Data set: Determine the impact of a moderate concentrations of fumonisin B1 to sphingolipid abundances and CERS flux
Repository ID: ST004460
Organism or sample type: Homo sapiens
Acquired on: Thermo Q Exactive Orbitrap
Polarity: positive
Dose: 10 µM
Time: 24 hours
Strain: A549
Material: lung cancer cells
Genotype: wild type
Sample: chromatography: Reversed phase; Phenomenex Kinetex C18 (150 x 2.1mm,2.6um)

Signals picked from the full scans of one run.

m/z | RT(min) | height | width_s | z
383.162 | 7.73 | 2.0e5 | 4 | 1
351.172 | 7.73 | 1.5e5 | 5 | 1
557.452 | 7.74 | 3.4e5 | 5 | 1
532.339 | 7.74 | 3.2e5 | 4 | 1
553.343 | 7.74 | 2.8e5 | 4 | -
279.229 | 7.74 | 2.0e5 | 3 | -
536.363 | 7.74 | 2.0e5 | 4 | -
301.212 | 7.75 | 1.5e6 | 6 | 1
510.356 | 7.75 | 4.7e5 | 5 | 1
482.361 | 7.75 | 3.5e5 | 5 | 1
504.343 | 7.75 | 3.4e5 | 4 | 1
514.382 | 7.75 | 3.2e5 | 5 | -
477.392 | 7.77 | 4.8e5 | 4 | 1
330.337 | 7.77 | 2.7e5 | 6 | 1
530.325 | 7.77 | 1.8e5 | 5 | 1
584.474 | 7.79 | 4.0e5 | 5 | 1
350.327 | 7.80 | 2.2e5 | 6 | -
333.300 | 7.81 | 1.5e5 | 9 | 1
495.322 | 7.82 | 7.3e5 | 5 | 1
438.298 | 7.82 | 5.9e5 | 5 | 1
517.304 | 7.82 | 1.9e5 | 6 | 1
472.334 | 7.82 | 1.7e5 | 5 | -
554.348 | 7.83 | 3.7e5 | 5 | 1
532.367 | 7.84 | 1.2e6 | 5 | 1
514.356 | 7.84 | 3.0e5 | 5 | 1
549.393 | 7.84 | 1.5e5 | 5 | 1
346.217 | 7.85 | 6.0e5 | 5 | 1
351.326 | 7.87 | 2.4e5 | 6 | 1
271.206 | 7.88 | 1.1e6 | 9 | 1
540.448 | 7.88 | 4.9e5 | 5 | 1
255.232 | 7.88 | 4.4e5 | 5 | 1
272.259 | 7.88 | 4.1e5 | 5 | 1
554.177 | 7.91 | 4.0e5 | 5 | 1
305.248 | 7.92 | 1.8e5 | 8 | 1
335.222 | 7.93 | 2.8e5 | 6 | 1
358.278 | 7.94 | 2.4e5 | 5 | 1
285.243 | 7.94 | 1.8e5 | 6 | 1
353.342 | 7.98 | 1.5e6 | 5 | 1
370.368 | 7.98 | 7.2e5 | 5 | 1
496.422 | 7.98 | 5.9e5 | 6 | 1
428.374 | 7.98 | 2.0e5 | 7 | -
297.279 | 7.99 | 5.7e5 | 4 | 1
313.274 | 7.99 | 3.7e5 | 16 | 1
524.373 | 8.01 | 1.7e6 | 7 | 1
637.308 | 8.02 | 1.1e6 | 4 | -
546.355 | 8.02 | 4.5e5 | 4 | 1
654.334 | 8.02 | 4.1e5 | 4 | 1
430.390 | 8.02 | 3.5e5 | 12 | 1
730.570 | 8.02 | 2.8e5 | 4 | 1
464.315 | 8.03 | 2.6e5 | 4 | 1
452.396 | 8.05 | 7.0e5 | 5 | 1
457.351 | 8.05 | 1.5e5 | 5 | 1
435.369 | 8.07 | 2.5e5 | 5 | 1
686.544 | 8.07 | 4.3e5 | 5 | 1
421.369 | 8.08 | 2.5e5 | 7 | 1
684.398 | 8.09 | 2.7e5 | 13 | 1
964.717 | 8.10 | 1.5e5 | 6 | 1
427.390 | 8.12 | 1.9e5 | 6 | 1
408.369 | 8.15 | 8.3e5 | 5 | 1
642.516 | 8.15 | 5.3e5 | 5 | 1
391.342 | 8.15 | 3.8e5 | 5 | 1
486.321 | 8.15 | 2.6e5 | 5 | 1
413.324 | 8.15 | 2.6e5 | 5 | 1
487.280 | 8.17 | 6.7e5 | 5 | 1
405.373 | 8.17 | 3.6e5 | 8 | 1
920.689 | 8.17 | 2.4e5 | 5 | 1
562.327 | 8.18 | 8.6e5 | 5 | 1
604.312 | 8.18 | 4.6e5 | 5 | 1
506.361 | 8.18 | 3.3e5 | 5 | 1
631.331 | 8.18 | 2.1e5 | 5 | 1
440.410 | 8.19 | 3.4e5 | 7 | 1
445.366 | 8.19 | 2.2e5 | 9 | 1
423.384 | 8.20 | 6.0e5 | 7 | 1
876.663 | 8.22 | 2.5e5 | 5 | 1
598.490 | 8.23 | 5.9e5 | 5 | 1
536.318 | 8.24 | 3.7e5 | 4 | 1
490.460 | 8.24 | 1.6e5 | 6 | 1
482.325 | 8.25 | 1.3e6 | 5 | 1
484.332 | 8.25 | 7.6e5 | 5 | 1
506.314 | 8.25 | 2.3e5 | 5 | 1
341.305 | 8.25 | 2.3e5 | 7 | 1
526.289 | 8.25 | 2.1e5 | 5 | 1
528.295 | 8.25 | 1.5e5 | 4 | 1
447.382 | 8.26 | 1.2e6 | 6 | 1
680.451 | 8.26 | 7.7e5 | 5 | 1
425.399 | 8.26 | 4.9e5 | 6 | 1
504.307 | 8.26 | 3.6e5 | 5 | 1
442.426 | 8.26 | 2.8e5 | 6 | 1
407.389 | 8.27 | 2.7e5 | 6 | 1
369.298 | 8.28 | 2.9e5 | 5 | 1
364.343 | 8.28 | 5.9e5 | 5 | 1
347.316 | 8.28 | 3.8e5 | 5 | 1
461.397 | 8.28 | 3.0e5 | 6 | 1
353.267 | 8.29 | 1.3e6 | 5 | 1
331.285 | 8.29 | 8.6e5 | 5 | 1
313.274 | 8.29 | 6.1e5 | 5 | 1
348.311 | 8.29 | 3.0e5 | 5 | 1
532.341 | 8.29 | 1.9e5 | 5 | 1
832.638 | 8.30 | 2.7e5 | 5 | 1
586.315 | 8.31 | 2.8e5 | 4 | 1
